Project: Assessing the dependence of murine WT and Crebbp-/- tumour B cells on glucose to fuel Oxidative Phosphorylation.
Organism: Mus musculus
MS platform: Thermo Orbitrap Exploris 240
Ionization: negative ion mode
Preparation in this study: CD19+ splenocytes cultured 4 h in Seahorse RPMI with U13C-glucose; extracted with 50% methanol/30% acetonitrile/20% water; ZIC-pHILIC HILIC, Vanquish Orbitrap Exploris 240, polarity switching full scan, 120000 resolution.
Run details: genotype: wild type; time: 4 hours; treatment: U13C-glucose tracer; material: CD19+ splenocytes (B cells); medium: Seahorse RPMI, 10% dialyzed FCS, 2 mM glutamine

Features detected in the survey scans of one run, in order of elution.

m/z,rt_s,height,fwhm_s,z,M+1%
293.952,515,3.5e4,11,-,-
382.995,516,4.0e4,25,-,-
95.980,517,2.3e5,145,-,-
96.977,517,1.6e5,145,-,-
342.135,517,3.4e4,39,-,-
352.997,518,5.3e4,8,-,-
76.970,518,4.3e5,149,-,-
336.898,518,1.5e5,28,-,-
298.914,518,9.1e4,28,-,-
411.090,518,8.8e4,33,-,-
210.932,518,6.6e4,26,-,-
470.009,518,4.6e4,28,-,-
364.985,518,4.5e4,24,-,-
354.994,518,4.0e4,5,-,-
335.902,518,3.7e4,30,-,-
442.962,518,3.4e4,25,-,-
192.911,520,5.5e5,3,-,-
273.883,520,4.2e5,5,-,-
350.860,520,2.9e5,6,1,33
196.903,520,2.4e5,5,-,-
274.880,520,1.3e5,10,-,-
270.889,520,1.0e5,7,-,-
370.869,520,7.0e4,10,-,-
171.006,520,5.8e4,8,-,-
117.929,521,1.9e5,4,-,-
366.035,521,5.3e4,26,-,-
563.081,521,5.1e4,8,-,-
412.074,521,3.5e4,34,-,-
183.066,521,3.3e4,65,-,-
124.007,521,3.2e4,25,-,-
208.935,522,1.5e5,26,-,-
122.025,522,1.4e5,11,-,-
234.921,522,8.6e4,24,-,-
558.064,522,7.0e4,9,-,-
234.932,522,4.8e4,24,-,-
288.058,522,4.1e4,27,-,-
174.955,523,3.0e5,26,-,-
310.902,523,2.1e5,24,-,-
233.924,523,1.4e5,24,-,-
313.931,523,1.2e5,28,-,-
